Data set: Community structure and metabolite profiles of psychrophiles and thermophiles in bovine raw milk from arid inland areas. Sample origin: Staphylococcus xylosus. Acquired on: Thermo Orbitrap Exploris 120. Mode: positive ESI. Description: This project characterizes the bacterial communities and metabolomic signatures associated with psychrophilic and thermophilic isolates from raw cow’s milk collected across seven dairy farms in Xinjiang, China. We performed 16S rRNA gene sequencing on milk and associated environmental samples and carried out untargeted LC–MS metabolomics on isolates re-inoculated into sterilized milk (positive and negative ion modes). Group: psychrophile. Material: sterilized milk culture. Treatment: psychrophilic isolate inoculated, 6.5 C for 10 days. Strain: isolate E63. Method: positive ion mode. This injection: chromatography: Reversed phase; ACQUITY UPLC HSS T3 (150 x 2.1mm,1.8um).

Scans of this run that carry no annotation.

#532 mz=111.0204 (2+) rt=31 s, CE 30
strong (>30%): 87.0042 88.0044 99.5124
medium (5-30%): 77.9989 78.9990 87.5056 88.5039 89.0021 89.5070 90.5070 97.0097 98.0073 98.5122 100.5101 113.9639 115.9643 131.9744 133.9749 138.9803
weak (<5%): 78.5004 79.4978 79.9967 91.5049 100.0132 116.9722 117.9597 135.9703

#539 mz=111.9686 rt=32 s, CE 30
strong (>30%): 88.0044 89.0021
medium (5-30%): 42.0340 78.9990 97.0097 98.0074
weak (<5%): 70.9419 79.9968 90.0008 100.0132

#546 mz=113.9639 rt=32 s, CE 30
strong (>30%): 72.9373 90.9479 113.9639
medium (5-30%): 90.0008 91.0007 99.0062 108.9585
weak (<5%): 42.0339 44.0496 55.9345 71.9403 100.0060

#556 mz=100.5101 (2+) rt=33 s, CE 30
strong (>30%): 59.0605 79.0180 88.0044 89.0019
medium (5-30%): 54.9528 55.0546 56.9651 63.0309 66.2091 70.0130 96.1757 97.0096 98.0073 100.5101 102.4959 133.9754

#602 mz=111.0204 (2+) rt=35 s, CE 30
strong (>30%): 77.9989 87.0042 88.0044 99.5124
medium (5-30%): 78.9990 87.5055 88.5030 89.0021 89.5069 90.5071 97.0097 98.0075 98.5123 100.5101 113.9639 115.9643 131.9745 133.9749
weak (<5%): 78.5005 79.4979 79.9966 96.0096 100.0141 108.5177 111.0204 116.9721 117.9597 138.9804

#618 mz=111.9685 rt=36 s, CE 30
strong (>30%): 88.0044 89.0021
medium (5-30%): 42.0339 78.9990 97.0097 98.0073
weak (<5%): 70.9419 79.9968 90.0007 100.0130

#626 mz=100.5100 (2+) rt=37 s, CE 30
strong (>30%): 59.0604 79.0179 88.0044 89.0019
medium (5-30%): 55.0545 56.9650 60.0448 70.0127 83.0127 88.0233 90.5260 97.0097 98.0074 98.5092 100.5106 115.9641

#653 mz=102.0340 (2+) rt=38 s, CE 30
strong (>30%): 70.0127 79.0179
medium (5-30%): 56.9649 58.5047 61.0074 67.5100 88.0232 90.5259
weak (<5%): 49.4993 70.5147 76.5153 79.5199 81.5207

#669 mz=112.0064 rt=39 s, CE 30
strong (>30%): 88.0044 89.0019
medium (5-30%): 42.0339 78.9990 90.0007 91.0059 97.0097 98.0073 100.0113
weak (<5%): 79.0180 79.9961 102.0219

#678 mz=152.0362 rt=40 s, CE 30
strong (>30%): 100.0245 110.0089 128.0195 129.0206
medium (5-30%): 68.9823 82.0139 83.0146 86.9928 101.0253 102.0220 105.0034 111.0099 112.0064 118.0351 130.0167 146.0301
weak (<5%): 69.9831 70.9799 84.0115 87.9935 88.9903 106.0041 147.0311 148.0277

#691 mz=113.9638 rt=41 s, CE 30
strong (>30%): 72.9373 90.9479 113.9639
medium (5-30%): 44.0496 90.0009 91.0007 99.0062 108.9585
weak (<5%): 42.0340 55.9345 71.9405 100.0062

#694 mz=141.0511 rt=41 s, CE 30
strong (>30%): 113.9638 116.9726 118.9675
medium (5-30%): 56.9423 56.9649 72.9372 82.0137 97.9689 100.0244 117.9697 117.9799 131.9745
weak (<5%): 57.9350 58.9611 74.9529 90.9478 96.9720 98.9619 100.9668 112.9670 115.9801 118.0353 118.9429 125.9725

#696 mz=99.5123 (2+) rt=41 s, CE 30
strong (>30%): 70.0127 79.0180
medium (5-30%): 56.9649 58.5047 67.5100 76.5153 82.0142 88.0045 88.0233 90.5260
weak (<5%): 49.4996 58.9610 59.0605 61.0076 81.5209 89.0020

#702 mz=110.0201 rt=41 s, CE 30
strong (>30%): 77.9989 87.0041 88.0043
medium (5-30%): 42.0339 97.0096
weak (<5%): 68.9824 78.9990 79.0179 82.0139 86.0065 96.0094 100.0244 105.0033

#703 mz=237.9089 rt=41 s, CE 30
strong (>30%): 51.2833 80.4347 84.9601 105.4080 121.5494 155.9767 214.9352

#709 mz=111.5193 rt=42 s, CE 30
strong (>30%): 88.0043 89.0019
medium (5-30%): 42.0339 78.9990 97.0096 98.0073 100.0112
weak (<5%): 79.0179 79.9962 87.0041 91.0058

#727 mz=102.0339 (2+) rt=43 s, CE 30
strong (>30%): 70.0127 79.0180
medium (5-30%): 56.9649 58.5047 67.5100 88.0233 90.5260
weak (<5%): 49.4993 61.0074 76.5153 79.5199 81.5207

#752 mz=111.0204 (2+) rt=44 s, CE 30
strong (>30%): 77.9989 87.0042 88.0044 99.5124
medium (5-30%): 78.9989 79.4980 87.5055 88.5031 89.0020 89.5070 90.5070 97.0097 98.0073 98.5122 100.5100 113.9639 115.9643 131.9744 133.9749 138.9802
weak (<5%): 70.9419 78.5002 79.9965 96.0096 100.0126 116.9721 117.9600

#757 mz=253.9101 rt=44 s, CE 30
strong (>30%): 90.9769
medium (5-30%): 56.4071 93.3580 111.8827 119.5860 127.4478 154.6906

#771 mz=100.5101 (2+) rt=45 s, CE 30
strong (>30%): 59.0604 79.0180 88.0043
medium (5-30%): 55.0544 56.9649 58.5049 67.5101 70.0128 72.0813 88.0232 88.5028 89.0021 97.0097
weak (<5%): 46.7022 47.0374 48.5956 50.8463 55.0179 76.5155 80.0961 83.0130 90.5263 98.0077 133.9756 197.9261

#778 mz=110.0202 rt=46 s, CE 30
strong (>30%): 77.9988 87.0041 88.0043
medium (5-30%): 42.0339 97.0097
weak (<5%): 78.9990 86.0066 96.0095

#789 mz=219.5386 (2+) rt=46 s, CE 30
strong (>30%): 73.0286 85.0285 97.0285 174.9690 176.9694
medium (5-30%): 57.0336 61.0285 69.0337 81.0336 87.0443 109.0285 127.0392 132.9587 145.0501 167.9742 170.0154 175.9709 186.9693 188.9703 198.9681 216.9797 234.9908 236.9902
weak (<5%): 55.0175 91.0385 155.9748 161.0097 173.9714

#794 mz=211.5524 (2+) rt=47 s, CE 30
strong (>30%): 73.0285 85.0285 98.9757 152.0233 158.9969
medium (5-30%): 61.0287 69.0335 97.0288 105.0370 119.0187 122.0124 125.0179 131.0185 137.0186 140.0235 143.0181 146.0238 155.0286 161.0294 170.0332 170.9961 173.0296 177.0076 182.0348 191.0390 200.0449 201.0072 219.0187

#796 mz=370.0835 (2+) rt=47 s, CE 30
strong (>30%): 85.0286 277.0011 397.0433
medium (5-30%): 81.0336 87.0443 91.0391 97.0286 99.0443 109.0286 127.0392 145.0498 174.9691 186.9694 191.0392 198.9693 200.0451 216.9796 234.9904 278.0036 279.0018 289.0012 295.0123 337.0230 399.0442
weak (<5%): 236.9901 258.9905 307.0129 398.0466

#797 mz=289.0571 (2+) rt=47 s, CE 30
strong (>30%): 85.0286 97.0285 174.9692 234.9906 277.0014
medium (5-30%): 69.0336 73.0286 81.0337 87.0443 91.0391 99.0441 109.0286 127.0394 145.0501 161.0286 176.9697 186.9695 191.0400 198.9690 200.0446 216.9804 236.9904 279.0024 295.0112 297.0120
weak (<5%): 86.0322 219.0170 235.9938

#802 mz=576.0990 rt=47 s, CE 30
strong (>30%): 275.9931 277.0002 294.0040
medium (5-30%): 173.9619 185.9614 197.9614 199.9778 203.9722 215.9728 216.9789 223.7434 233.9834 234.9892 295.0071 306.0036 307.0107 324.0135 337.0210 397.0422 456.0592
weak (<5%): 85.9383 160.8693 174.9686 198.9688 554.3477

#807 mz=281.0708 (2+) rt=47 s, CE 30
strong (>30%): 73.0286 85.0285 158.9966 161.0286 174.9692 182.0339 191.0391 198.9691 200.0447 219.0180
medium (5-30%): 61.0286 69.0336 97.0287 127.0391 140.0237 145.0500 152.0233 155.0290 170.0344 170.9969 177.0076 186.9697 202.9647 216.9804 221.0202 234.9904 277.0005 279.0027

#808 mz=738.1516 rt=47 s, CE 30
strong (>30%): 233.9827 275.9932 277.0004 294.0039
medium (5-30%): 173.9619 197.9619 203.9723 215.9723 234.9895 257.9826 295.0099 306.0038 307.0125 337.0223 396.0349 397.0443 438.0483 456.0563
weak (<5%): 174.9692 185.9616 198.9694 199.9775 216.9813 255.9956 287.9927 289.0012 336.0157 439.0566

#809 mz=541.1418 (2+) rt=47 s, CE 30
strong (>30%): 127.0396 145.0500 277.0010 397.0436 399.0446
medium (5-30%): 198.9710 216.9801 278.0043 279.0029 295.0121 297.0134 307.0137 337.0231 339.0238 398.0474
weak (<5%): 146.9247 148.7495 174.9701 188.9245 199.0263 213.2347 234.9910 258.9931 275.0071 289.0024 385.5175 396.0491 663.4568

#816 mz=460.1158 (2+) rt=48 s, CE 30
strong (>30%): 97.0285 145.0499 277.0011 397.0437
medium (5-30%): 99.0438 109.0287 127.0396 174.9700 198.9698 216.9794 234.9910 278.0039 279.0023 280.0018 295.0111 297.0122 337.0236 395.0477 398.0458 399.0443
weak (<5%): 111.7775 123.9823 164.1960 192.2161 301.0042 339.0239 417.0555 438.0703

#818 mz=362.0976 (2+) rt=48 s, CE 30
strong (>30%): 85.0285 127.0392 145.0500 182.0344 191.0392 219.0182 272.0651
medium (5-30%): 86.0322 87.0442 91.0393 97.0288 98.0320 109.0288 128.0427 146.0226 146.0533 152.0238 158.9976 161.0287 163.0608 200.0444 231.0179 243.0187 261.0298 281.0725 321.0506 381.0721 399.0809

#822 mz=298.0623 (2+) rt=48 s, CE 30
strong (>30%): 73.0287 85.0285 127.0388 174.9692 234.9909
medium (5-30%): 69.0336 81.0341 97.0285 99.0446 109.0276 124.2590 145.0500 170.0155 176.9705 178.9655 182.5470 186.9687 198.9689 216.9803 236.9897 253.0010 277.0009 295.0132 343.2350

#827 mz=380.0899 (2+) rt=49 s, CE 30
strong (>30%): 85.0286 97.0287 145.0506 174.9696 234.9901 236.9901 295.0125 297.0121
medium (5-30%): 91.0394 127.0395 174.0406 176.9695 216.9813 218.9812 235.9934 238.9864 277.0015 296.0153 307.0150 376.0434 435.6183

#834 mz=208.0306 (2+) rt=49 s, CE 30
strong (>30%): 73.0286 85.0291 144.9584 149.0603 174.9695 184.9705 203.9386 226.9552 234.9913
medium (5-30%): 70.9124 92.7190 103.5199 113.2107 160.7467 185.9279 243.8882 288.9514

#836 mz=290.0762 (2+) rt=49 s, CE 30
strong (>30%): 85.0286 174.9692 176.9698 191.0393 200.0442 234.9907 236.9914
medium (5-30%): 69.0336 73.0285 87.0442 97.0287 127.0390 145.0499 146.0233 152.0235 155.0288 161.0288 170.0341 182.0339 186.9695 191.5412 198.9696 216.9805 219.0187 238.9874 277.0013 279.0024 297.0099

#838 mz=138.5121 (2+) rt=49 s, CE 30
strong (>30%): 114.9717 121.0399
medium (5-30%): 55.9346 56.9649 95.0603 96.0445 96.9611 116.9734
weak (<5%): 57.6065 69.0335 93.0447 113.9638 115.9711 124.9677

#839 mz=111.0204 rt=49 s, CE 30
strong (>30%): 77.9989 87.0042 88.0044
medium (5-30%): 42.0340 78.9991 89.0021 97.0097 98.0073
weak (<5%): 96.0096

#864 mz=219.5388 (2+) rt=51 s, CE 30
strong (>30%): 58.8603 61.0289 69.0336 85.0287 97.0283 174.9696 176.9689 234.9896

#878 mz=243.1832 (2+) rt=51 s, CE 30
strong (>30%): 102.0915 123.1170 302.1967
medium (5-30%): 62.0602 81.0700 103.0949 193.1389 202.1079 243.1836 303.2006 345.2390 424.3074
weak (<5%): 57.0701 85.0647 124.1205 128.1071 164.6096 184.1702 193.6411 324.2182

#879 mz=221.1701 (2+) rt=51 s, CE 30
strong (>30%): 58.0652 62.0602 102.0915 123.1169 258.1703
medium (5-30%): 81.0702 84.0810 103.0949 119.0494 124.1205 140.1434 163.0392 171.1261 178.1232 221.1707 259.1737 302.1960 380.2805
weak (<5%): 60.0810 62.1720 67.0544 81.7089 85.0284 85.0653 113.4844 128.1073 312.2382 381.2852

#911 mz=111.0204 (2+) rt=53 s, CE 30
strong (>30%): 77.9988 87.0041 88.0043 99.5124
medium (5-30%): 78.9989 87.5054 88.5030 89.0020 89.5068 90.5070 97.0097 98.5121 100.5100 111.0204 113.9638 115.9642 131.9744 133.9749 138.9803
weak (<5%): 78.5002 79.4978 85.0067 94.0120 95.0122 98.0074 99.0137 100.0127 154.9905

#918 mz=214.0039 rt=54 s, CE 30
strong (>30%): 55.0277 97.0083 114.9717

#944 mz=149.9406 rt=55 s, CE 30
strong (>30%): 121.0287 128.0193
medium (5-30%): 52.0036 54.0598 79.0025 114.9128 121.0391 121.9796 126.9728 141.1754

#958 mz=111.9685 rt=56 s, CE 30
strong (>30%): 88.0044 89.0020
medium (5-30%): 42.0339 78.9990 97.0097 98.0073
weak (<5%): 70.9418 79.9967 90.0007 95.0120 100.0129

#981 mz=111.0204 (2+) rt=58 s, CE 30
strong (>30%): 77.9988 87.0041 88.0043 99.5124
medium (5-30%): 78.9989 87.5054 88.5030 89.0020 89.5068 90.5070 97.0097 98.5121 100.5100 111.0204 113.9638 115.9642 131.9744 133.9748
weak (<5%): 78.5003 85.0067 90.0083 94.0119 95.0122 98.0073 99.0136 100.0127 138.9803 154.9905

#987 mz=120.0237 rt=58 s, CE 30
strong (>30%): 120.0239
medium (5-30%): 53.0703 73.0844 97.0084

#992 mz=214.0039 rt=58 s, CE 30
strong (>30%): 54.1546 54.2812 78.3450 85.7548 114.9718 127.6245 135.2148 147.0186

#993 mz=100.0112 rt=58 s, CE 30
strong (>30%): 59.0604 88.0047
medium (5-30%): 72.0447 89.0018

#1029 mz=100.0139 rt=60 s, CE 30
strong (>30%): 59.0606 71.0495 88.0043
medium (5-30%): 42.0339 60.0449

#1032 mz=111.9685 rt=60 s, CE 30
strong (>30%): 88.0044 89.0020
medium (5-30%): 42.0339 78.9990 97.0097 98.0073
weak (<5%): 70.9419 79.9967 90.0005 100.0121

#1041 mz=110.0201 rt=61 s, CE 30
strong (>30%): 77.9988 87.0041
medium (5-30%): 42.0340 88.0043 110.0202
weak (<5%): 68.9935 78.9990 85.0067 86.0065 94.0119 97.0096 98.0145 107.0198
